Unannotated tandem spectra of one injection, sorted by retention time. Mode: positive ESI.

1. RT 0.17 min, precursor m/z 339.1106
LARGE, 25-100%: 337.1054
SMALL, 0-25%: 105.0352,163.0756,248.9430,252.9115,258.9632,269.9194,270.9300,276.9692,290.9026,308.9074,310.9102,313.9283,339.1089

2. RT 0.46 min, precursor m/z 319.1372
LARGE, 25-100%: 319.1380
SMALL, 0-25%: 126.0920,152.0719,155.0027,162.0556,173.0137,191.0238,193.0403,195.0726,201.0744,209.0364,219.0550,257.0915,301.1187

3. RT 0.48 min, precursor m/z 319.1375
LARGE, 25-100%: 319.1381
SMALL, 0-25%: 147.0331,149.0610,155.0023,160.0767,162.0543,173.0124,191.0234,193.0385,201.0736,209.0366,211.0898,219.0529,301.1190

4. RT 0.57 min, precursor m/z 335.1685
LARGE, 25-100%: 149.0607,150.0631,245.1012,335.1679
SMALL, 0-25%: 105.0343,106.0375,137.0592,167.0689,175.0288,203.0865,220.1192,233.0703,303.1399,333.1443

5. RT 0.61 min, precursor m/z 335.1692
LARGE, 25-100%: 149.0610,245.1013,335.1691
SMALL, 0-25%: 105.0344,106.0375,150.0631,177.0566,215.0590,217.0405,233.0698,246.1041,247.1062,303.1401,333.1566

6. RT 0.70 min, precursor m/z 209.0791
LARGE, 25-100%: 105.0346,144.0447,146.0622,149.0610,162.0547,174.9852,207.1481
SMALL, 0-25%: 133.0184,156.9735,163.1254,164.1082,167.0714,184.9710,189.0476

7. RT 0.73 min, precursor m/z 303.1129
LARGE, 25-100%: 171.0331,187.0288,189.0447,205.0393,207.0549
SMALL, 0-25%: 102.0911,115.0076,131.0019,133.0173,149.0134,153.0243,157.0851,169.0182,191.0611

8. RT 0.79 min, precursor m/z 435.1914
LARGE, 25-100%: 171.0340,187.0283,189.0439,205.0388,207.0553,285.1012,301.0971,303.1125
SMALL, 0-25%: 153.0241,169.0194,208.0576,287.1172,304.1141,305.1238

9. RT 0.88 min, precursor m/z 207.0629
LARGE, 25-100%: 118.0654,132.0811,143.0734,144.0809,146.0608
SMALL, 0-25%: 115.0540,117.0590,119.0686,130.0650,132.0443,142.0661,159.0912,170.0603,174.9868

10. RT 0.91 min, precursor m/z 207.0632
LARGE, 25-100%: 115.0538,118.0655,132.0815,143.0732,144.0811,146.0604,174.9863
SMALL, 0-25%: 91.0541,105.0427,130.0648,142.0651,159.0916,170.0602,188.0712

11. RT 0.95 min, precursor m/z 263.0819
LARGE, 25-100%: 261.1316
SMALL, 0-25%: 118.0466,125.0961,127.0518,155.0390,159.0310,162.0844,165.1027,171.0867,180.0910,199.0630,217.0762,218.0786,235.0852

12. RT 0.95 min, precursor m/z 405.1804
LARGE, 25-100%: 199.0651,217.0758,235.0859,245.0708,263.0812
SMALL, 0-25%: 163.0759,181.0543,218.0791,227.0607,236.0886,246.0745,264.0846,277.0976,341.1639

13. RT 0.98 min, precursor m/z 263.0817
LARGE, 25-100%: 261.1317
SMALL, 0-25%: 86.0951,118.0479,125.0960,127.0529,144.0613,147.0344,159.0317,171.0871,172.0884,180.0923,199.0655,217.0760,218.0811

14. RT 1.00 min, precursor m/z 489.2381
LARGE, 25-100%: 199.0647,217.0760,235.0869,311.1185,329.1286,347.1390
SMALL, 0-25%: 181.0547,187.0291,205.0385,218.0790,223.0504,312.1218,330.1317,348.1405

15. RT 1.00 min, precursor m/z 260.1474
LARGE, 25-100%: 171.0865,180.0914,199.0655,217.0759
SMALL, 0-25%: 118.0473,125.0961,127.0519,143.1085,144.0641,151.0716,162.0814,218.0795,234.9529,235.0869

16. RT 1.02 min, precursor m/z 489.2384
LARGE, 25-100%: 199.0647,217.0758,235.0860,329.1290
SMALL, 0-25%: 181.0530,187.0282,205.0392,218.0782,223.0503,311.1175,330.1331,337.1053,347.1380,348.1418

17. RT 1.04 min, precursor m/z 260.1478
LARGE, 25-100%: 118.0473,171.0871,180.0918,199.0662,217.0767,234.9525
SMALL, 0-25%: 125.0958,127.0537,141.0256,144.0634,159.0348,162.0808,191.0557,235.0887

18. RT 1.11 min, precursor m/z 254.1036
LARGE, 25-100%: 112.0395,136.0765,140.0350,234.9522
SMALL, 0-25%: 84.9593,105.0341,122.0236,145.0190,154.0520,181.0416,203.0595,216.9414,229.0385,247.0517

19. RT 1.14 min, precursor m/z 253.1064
LARGE, 25-100%: 112.0393,136.0750,234.9524
SMALL, 0-25%: 122.0234,123.0897,140.0339,145.0177,154.0485,159.0328,163.0314,181.0386,185.0497,203.0589,216.9413

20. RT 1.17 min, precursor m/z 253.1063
LARGE, 25-100%: 136.0763,203.0615,234.9534
SMALL, 0-25%: 84.9589,112.0387,140.0357,141.0224,145.0173,159.0354,163.0290,181.0413,198.9319,216.9435,229.0391

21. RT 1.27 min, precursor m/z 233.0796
LARGE, 25-100%: 72.0813,84.9606,100.0764,105.0352,105.0451,146.0616,162.0579,163.0284,188.0691,197.0121,197.0484,198.9297,201.0467,233.0823

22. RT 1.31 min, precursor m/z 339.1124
LARGE, 25-100%: 337.1060
SMALL, 0-25%: 105.0326,139.0411,163.0745,181.0857,183.0988,203.0597,211.0275,215.0247,229.0386,247.0461,323.1996,337.1797,339.1110

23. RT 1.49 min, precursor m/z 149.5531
LARGE, 25-100%: 105.0350
SMALL, 0-25%: 77.0392,91.0536,95.0502,106.0380,127.0073,139.0305,143.0383,145.0173

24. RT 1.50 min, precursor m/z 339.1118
LARGE, 25-100%: 337.1041
SMALL, 0-25%: 105.0332,122.0606,139.0380,162.0554,163.0777,197.0144,217.0754,238.0397,258.9678,282.0298,300.0418,303.0519,337.1815

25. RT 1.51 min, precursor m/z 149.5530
LARGE, 25-100%: 77.0389,95.0487,105.0360
SMALL, 0-25%: 98.9860,123.0137,132.0845,133.0169,143.0379

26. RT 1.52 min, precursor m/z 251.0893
LARGE, 25-100%: 234.9541
SMALL, 0-25%: 134.0596,139.0399,162.0554,163.0285,174.9856,197.0120,198.9294,215.0220,216.9404,227.0230,238.0426,239.0591,245.0394

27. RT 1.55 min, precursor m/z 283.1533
LARGE, 25-100%: 215.0596,239.0601,257.0703,283.1530
SMALL, 0-25%: 105.0338,139.0405,162.0556,197.0496,203.0594,223.0950,233.0719,238.0390,265.1481,281.1453

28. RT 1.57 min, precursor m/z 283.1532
LARGE, 25-100%: 215.0598,223.0946,239.0602,283.1537
SMALL, 0-25%: 139.0418,162.0572,197.0485,210.0476,221.0514,228.0583,238.0400,257.0713,265.1437,281.1421

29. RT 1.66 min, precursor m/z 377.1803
LARGE, 25-100%: 149.0601,282.0301,377.1804
SMALL, 0-25%: 105.0346,139.0386,150.0623,181.0506,223.0929,238.0349,256.0525,264.0203,283.0289,300.0434,375.1634

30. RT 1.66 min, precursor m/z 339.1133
LARGE, 25-100%: 282.0317,337.1060
SMALL, 0-25%: 105.0338,139.0395,144.0806,162.0562,163.0761,257.0712,258.9609,264.0203,283.0331,285.0432,303.0508,339.1088

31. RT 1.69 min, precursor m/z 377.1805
LARGE, 25-100%: 149.0611,282.0296,377.1811
SMALL, 0-25%: 105.0342,137.0625,150.0639,162.0582,181.0463,223.0972,235.0507,238.0377,257.0692,264.0191,300.0406

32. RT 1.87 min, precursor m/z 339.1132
LARGE, 25-100%: 337.1062
SMALL, 0-25%: 105.0337,144.0819,163.0785,164.0725,185.0792,199.0318,215.0227,217.0411,219.0538,234.1255,235.0514,258.9646,339.1097

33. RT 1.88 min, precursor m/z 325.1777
LARGE, 25-100%: 151.0397,207.1140,220.1217,325.1791
SMALL, 0-25%: 107.0507,148.0613,185.0828,189.1045,208.1156,215.0252,217.0409,225.1263,257.0721,323.1762

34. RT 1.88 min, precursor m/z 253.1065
LARGE, 25-100%: 234.9528
SMALL, 0-25%: 84.9596,105.0342,151.0391,174.9856,197.0161,198.9288,201.0445,207.0867,215.0230,216.9435,217.0403,235.0521,251.1254

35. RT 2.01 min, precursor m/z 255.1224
LARGE, 25-100%: 216.9426,234.9529,252.9630
SMALL, 0-25%: 105.0349,107.0497,174.9857,198.9310,207.0923,215.0266,235.0490,235.9563,236.9505,237.1638,255.1232

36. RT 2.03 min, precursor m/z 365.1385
LARGE, 25-100%: 167.0724,365.1387
SMALL, 0-25%: 153.0528,185.0812,189.0463,207.0551,215.0232,221.0700,233.0720,243.1021,251.0822,267.0540,277.1012,321.1233

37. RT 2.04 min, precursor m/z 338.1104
LARGE, 25-100%: 221.0719,294.9226,338.1126
SMALL, 0-25%: 161.0165,179.0042,185.0496,185.0826,200.0662,203.0635,215.0237,234.1247,235.0513,258.9604,312.9336

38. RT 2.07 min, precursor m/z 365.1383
LARGE, 25-100%: 321.1254,365.1385
SMALL, 0-25%: 137.0597,153.0572,167.0709,185.0830,203.0615,207.0566,221.0735,233.0736,243.1011,251.0824,277.1000,363.1846

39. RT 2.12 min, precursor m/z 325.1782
LARGE, 25-100%: 207.1153,325.1776
SMALL, 0-25%: 82.0668,101.0593,137.0620,153.0571,189.1036,199.0307,208.0990,208.1194,210.1142,221.0733,225.1250,323.1486

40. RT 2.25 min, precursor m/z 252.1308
LARGE, 25-100%: 151.1234,234.9531
SMALL, 0-25%: 109.0755,137.0645,174.9873,181.0490,198.9305,207.0551,209.1671,216.9428,235.1474,235.9520,237.1606,252.1342

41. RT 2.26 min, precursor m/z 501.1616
LARGE, 25-100%: 501.1620
SMALL, 0-25%: 137.0607,158.1203,181.0491,185.0831,241.1457,251.1277,261.0704,261.1107,281.1342,283.1527,297.1300,317.0876,369.1174

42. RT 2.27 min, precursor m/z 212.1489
LARGE, 25-100%: 165.1398,193.1359
SMALL, 0-25%: 81.0450,82.0529,84.9597,95.0604,96.0675,105.0338,109.0732,149.0610,166.1428,168.0830,176.9808,194.1381

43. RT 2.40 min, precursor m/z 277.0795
LARGE, 25-100%: 153.0551,185.0829,234.9539,252.9649
SMALL, 0-25%: 98.9771,125.0600,128.9877,146.0598,154.0640,198.9312,216.9438,235.9549,238.0390,275.1451

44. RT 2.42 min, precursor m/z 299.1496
LARGE, 25-100%: 98.9757,110.9759,125.0607,153.0571,154.0615,169.0516,170.0593,185.0822,291.0419,297.1362,299.1518
SMALL, 0-25%: 167.0718,189.0088,281.1371

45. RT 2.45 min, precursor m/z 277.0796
LARGE, 25-100%: 98.9759,108.0463,110.9761,125.0621,153.0567,154.0634,169.0508,170.0587,185.0835,234.9541,252.9656
SMALL, 0-25%: 128.9869,238.0414,266.0332

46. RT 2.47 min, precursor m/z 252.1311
LARGE, 25-100%: 146.0616,191.1552,219.1501,234.9539,237.1615,252.1316
SMALL, 0-25%: 94.0645,95.0505,121.0786,128.0501,135.0916,151.1265,152.0706,216.9491

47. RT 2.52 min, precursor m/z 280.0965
LARGE, 25-100%: 92.0503,108.0453,124.0883,156.0132,204.0464
SMALL, 0-25%: 93.0552,95.0612,109.0486,110.0607,122.0724,125.0910,186.0356,205.0491,213.1160

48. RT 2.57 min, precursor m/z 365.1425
LARGE, 25-100%: 305.1604,363.1670
SMALL, 0-25%: 124.0811,136.0777,182.0867,243.0598,261.0682,266.0369,306.1619,307.0434,335.0529,347.1718,348.1754,353.0617

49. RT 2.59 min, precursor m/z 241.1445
LARGE, 25-100%: 110.9763,128.9879,175.1264,199.0655,217.0773,241.1448
SMALL, 0-25%: 98.9765,105.0365,119.0625,133.0772,139.1242,146.9991,181.0565,221.1328

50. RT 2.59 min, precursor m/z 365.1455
LARGE, 25-100%: 305.1609,363.1664
SMALL, 0-25%: 136.0795,183.0841,199.0663,217.0785,243.0599,247.0903,261.0692,279.0955,306.1647,335.0493,347.1726,353.0622

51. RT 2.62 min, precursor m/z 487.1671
LARGE, 25-100%: 209.0814,301.0764
SMALL, 0-25%: 210.0848,226.0288,241.1438,251.1286,261.0681,267.1228,302.0796,303.0753,485.2152

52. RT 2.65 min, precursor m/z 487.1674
LARGE, 25-100%: 209.0814,301.0771
SMALL, 0-25%: 210.0853,226.0269,241.1441,243.0574,261.0668,267.1219,281.1376,299.1195,299.1486,302.0796,303.0747,485.2092

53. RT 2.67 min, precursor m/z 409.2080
LARGE, 25-100%: 391.1989,409.2089
SMALL, 0-25%: 149.0627,225.1136,237.1152,243.0523,251.0931,261.0685,266.1323,275.1038,289.1557,392.2015,393.2018,407.1936

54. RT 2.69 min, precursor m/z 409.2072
LARGE, 25-100%: 391.1992,407.1924,409.2068
SMALL, 0-25%: 120.0830,137.0632,152.1101,233.0748,235.1030,237.1139,289.1586,347.1702,392.2009

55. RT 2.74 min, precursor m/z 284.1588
LARGE, 25-100%: 144.0674,156.1414,172.0631,265.1451,284.1598
SMALL, 0-25%: 99.0820,100.0775,126.0564,136.0786,196.0747,240.1630,247.1348,266.1488,282.1405

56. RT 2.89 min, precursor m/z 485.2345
LARGE, 25-100%: 180.1048,295.1614,423.2342,424.2379
SMALL, 0-25%: 181.1114,182.1190,283.1558,294.1528,296.1675,316.1826,317.1902,350.2029,363.2118,408.2068

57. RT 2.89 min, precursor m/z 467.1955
LARGE, 25-100%: 281.1406,283.1567,467.1951
SMALL, 0-25%: 153.1300,181.0519,225.1150,239.1291,251.1296,259.0825,265.1469,267.1657,270.1357,284.1577,465.2294

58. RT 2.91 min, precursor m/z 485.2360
LARGE, 25-100%: 180.1044,295.1606,423.2345,424.2378
SMALL, 0-25%: 181.1111,182.1197,294.1539,296.1635,298.1472,316.1836,317.1894,350.2043,363.2118,408.2100

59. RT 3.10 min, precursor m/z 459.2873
LARGE, 25-100%: 89.0611,133.0883,249.1167,398.2003,415.2339,443.2267,457.2481
SMALL, 0-25%: 134.0911,137.0640,177.1158,233.0810,267.1577,285.1188,327.1300

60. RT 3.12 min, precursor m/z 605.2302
LARGE, 25-100%: 605.2301
SMALL, 0-25%: 167.0721,249.1162,250.1205,251.1227,291.1259,292.1280,323.1526,337.1120,337.1681,363.1308,365.1442,495.1625,590.2025

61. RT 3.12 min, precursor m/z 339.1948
LARGE, 25-100%: 196.1009,197.0841,337.1136,337.1694
SMALL, 0-25%: 98.9766,126.0937,136.0777,151.0780,163.0838,164.0740,167.0710,181.0984,182.0845,319.1582

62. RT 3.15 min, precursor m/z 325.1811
LARGE, 25-100%: 136.0783,164.0738
SMALL, 0-25%: 83.0872,124.0777,126.0936,137.0805,165.0773,182.0850,323.1521,323.1960

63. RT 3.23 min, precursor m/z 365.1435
LARGE, 25-100%: 137.0618,167.0730,181.0538,349.1662,363.1501,363.1890
SMALL, 0-25%: 120.0829,131.0872,135.0922,180.1109,249.1194,346.1773,348.2230,349.2109

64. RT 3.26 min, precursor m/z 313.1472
LARGE, 25-100%: 105.0355,149.0626,161.0679,207.0580,291.1350,313.1478
SMALL, 0-25%: 139.0545,151.0414,181.0478,233.0748,251.0849,269.1188,277.1003,311.1921

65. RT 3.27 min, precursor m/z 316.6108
LARGE, 25-100%: 105.0351,149.0627
SMALL, 0-25%: 98.9771,110.9769,116.9876,128.9875,150.0668,151.0413,159.0883,167.0731,187.0797,198.1544,229.0440,249.1172

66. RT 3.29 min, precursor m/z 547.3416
LARGE, 25-100%: 89.0611,133.0882,177.1160,267.1608,307.1566
SMALL, 0-25%: 87.0461,249.1166,265.1476,285.1352,301.1057,319.1125,337.1109,545.2098,545.2690

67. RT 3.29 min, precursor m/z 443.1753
LARGE, 25-100%: 249.1172,441.2224,443.1759
SMALL, 0-25%: 180.1071,181.0520,187.0795,233.0807,245.0753,250.1201,263.0855,293.1502,300.1419,423.2354,440.2373

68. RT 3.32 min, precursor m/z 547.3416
LARGE, 25-100%: 267.1619,307.1572,319.1126
SMALL, 0-25%: 89.0610,133.0884,137.0627,263.0854,285.1349,301.1013,301.1336,305.1414,335.1606,337.1101,545.2728

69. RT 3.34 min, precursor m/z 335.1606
LARGE, 25-100%: 161.0685,251.0863,313.1472,335.1602
SMALL, 0-25%: 139.0539,163.0301,181.0419,183.0814,207.0579,233.0746,260.1142,277.1024,291.1347,321.1275

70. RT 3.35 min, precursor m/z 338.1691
LARGE, 25-100%: 126.0928,161.0660,181.0491,196.1007,207.0580,214.1102,251.0857,335.6632,336.1609
SMALL, 0-25%: 86.0630,99.0466,137.0606,150.0952,233.0736

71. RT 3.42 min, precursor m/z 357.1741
LARGE, 25-100%: 126.0943,150.0405,196.1002,207.0586,214.0578,251.0853,335.1620,357.1754
SMALL, 0-25%: 161.0689,180.0711,182.0801,183.0834,233.0754,277.1013

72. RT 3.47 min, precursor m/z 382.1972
LARGE, 25-100%: 379.6910,382.1973
SMALL, 0-25%: 99.0468,245.0760,251.0869,263.0854,305.1630,331.1789,347.1743,349.1909,357.6764,365.2000,379.1880,380.1885

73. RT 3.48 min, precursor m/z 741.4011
LARGE, 25-100%: 741.4020
SMALL, 0-25%: 133.0885,555.2573

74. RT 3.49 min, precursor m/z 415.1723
LARGE, 25-100%: 227.0642,245.0751,263.0859
SMALL, 0-25%: 171.0365,173.0631,189.0476,205.0904,209.0533,217.0904,228.0669,246.0784,264.0895,281.0968,415.1720

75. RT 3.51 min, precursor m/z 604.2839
LARGE, 25-100%: 245.0751,263.0861,415.1728
SMALL, 0-25%: 227.0643,246.0788,264.0894,281.0971,416.1764,417.1772,433.1834

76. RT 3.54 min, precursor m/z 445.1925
LARGE, 25-100%: 445.1929
SMALL, 0-25%: 107.0509,167.0740,180.1048,228.1641,245.0795,259.0957,263.0849,268.1036,317.1587,430.1685,442.2434,443.2448,443.3513

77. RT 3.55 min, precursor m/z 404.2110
LARGE, 25-100%: 401.7043,404.2110
SMALL, 0-25%: 89.0618,99.0458,167.0740,251.0853,331.1796,347.1751,349.1882,375.2087,391.2021,393.2167,401.2031,402.2079

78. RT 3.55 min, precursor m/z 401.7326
LARGE, 25-100%: 89.0617,99.0468,133.0885,167.0741,207.0594,251.0866,305.1635,347.1746,349.1900,375.2073,379.1907,391.2028,393.2181,399.2088

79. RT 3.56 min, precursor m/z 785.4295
LARGE, 25-100%: 785.4297
SMALL, 0-25%: 133.0885,177.1169,291.1770,303.1404,304.1419,307.1577,309.1854,310.1882,445.1924,498.2123,501.2210,502.2250,517.1856

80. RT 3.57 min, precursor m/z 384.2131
LARGE, 25-100%: 89.0615,381.7061,384.2139
SMALL, 0-25%: 107.0514,133.0889,144.0823,177.1164,231.0959,233.0763,249.1077,251.0871,277.1011,381.2034,382.2046

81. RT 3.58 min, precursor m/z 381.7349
LARGE, 25-100%: 89.0618,107.0509,133.0888,177.1158,180.1053,207.0585,218.1043,251.0853,277.1010,359.1920,379.1808,379.2178
SMALL, 0-25%: 196.0914,233.0736

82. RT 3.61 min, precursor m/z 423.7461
LARGE, 25-100%: 87.0461,89.0609,99.0453,111.0468,133.0888,180.1054,251.0841,347.1759,349.1906,391.2033,393.2193,401.2005,421.1981,421.2286

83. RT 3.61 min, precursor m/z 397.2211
LARGE, 25-100%: 272.1346,395.2119
SMALL, 0-25%: 83.0873,89.0616,126.0944,133.0895,150.0938,177.1152,180.1060,181.1102,212.1125,273.1370,295.1485,333.1195

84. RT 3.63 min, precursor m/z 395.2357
LARGE, 25-100%: 89.0618,133.0885,177.1158,180.1062,204.0488,272.1339,393.1960,393.2295
SMALL, 0-25%: 124.0880,160.1164,181.1094,188.1107,204.1060,273.1390

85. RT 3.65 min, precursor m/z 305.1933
LARGE, 25-100%: 180.1064
SMALL, 0-25%: 95.0876,108.0830,120.0831,121.0910,122.0993,124.0786,138.0947,162.0955,166.0900,167.0972,168.1062,181.1092,245.1707

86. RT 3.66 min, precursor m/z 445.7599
LARGE, 25-100%: 233.0841
SMALL, 0-25%: 234.0877,301.1624

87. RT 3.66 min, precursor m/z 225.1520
LARGE, 25-100%: 105.0363,149.0629
SMALL, 0-25%: 77.0398,95.0501,105.0708,106.0404,109.1033,123.0802,145.0210,149.0994,179.0100,197.0168,215.0288,225.1518

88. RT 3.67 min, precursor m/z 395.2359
LARGE, 25-100%: 105.0362,149.0632,180.1054,197.0152,215.0283,230.0760,233.0856,267.0593,272.1340,285.0715,359.2774,377.2873,393.1935,393.2346

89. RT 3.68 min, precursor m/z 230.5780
LARGE, 25-100%: 105.0361,149.0632,179.0063,197.0174,215.0280
SMALL, 0-25%: 77.0410,95.0515,106.0394,150.0670,160.9958,163.0320,181.0424,198.0196,216.0310

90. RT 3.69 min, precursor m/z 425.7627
LARGE, 25-100%: 89.0618,133.0896,177.1167,180.1067,233.0781,251.0882,423.2151,423.2436
SMALL, 0-25%: 105.0354,144.0803,149.0630,277.1032,403.2194,424.2499

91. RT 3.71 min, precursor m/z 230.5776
LARGE, 25-100%: 105.0362,149.0636,179.0063,197.0171,215.0280
SMALL, 0-25%: 77.0402,95.0509,106.0398,119.0040,150.0659,160.9951,163.0318,198.0221,216.0297

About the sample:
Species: Homo sapiens
Acquired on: impact
Preparation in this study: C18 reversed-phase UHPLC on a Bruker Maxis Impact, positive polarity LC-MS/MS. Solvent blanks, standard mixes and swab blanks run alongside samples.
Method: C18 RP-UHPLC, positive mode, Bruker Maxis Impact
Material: Stool
Title: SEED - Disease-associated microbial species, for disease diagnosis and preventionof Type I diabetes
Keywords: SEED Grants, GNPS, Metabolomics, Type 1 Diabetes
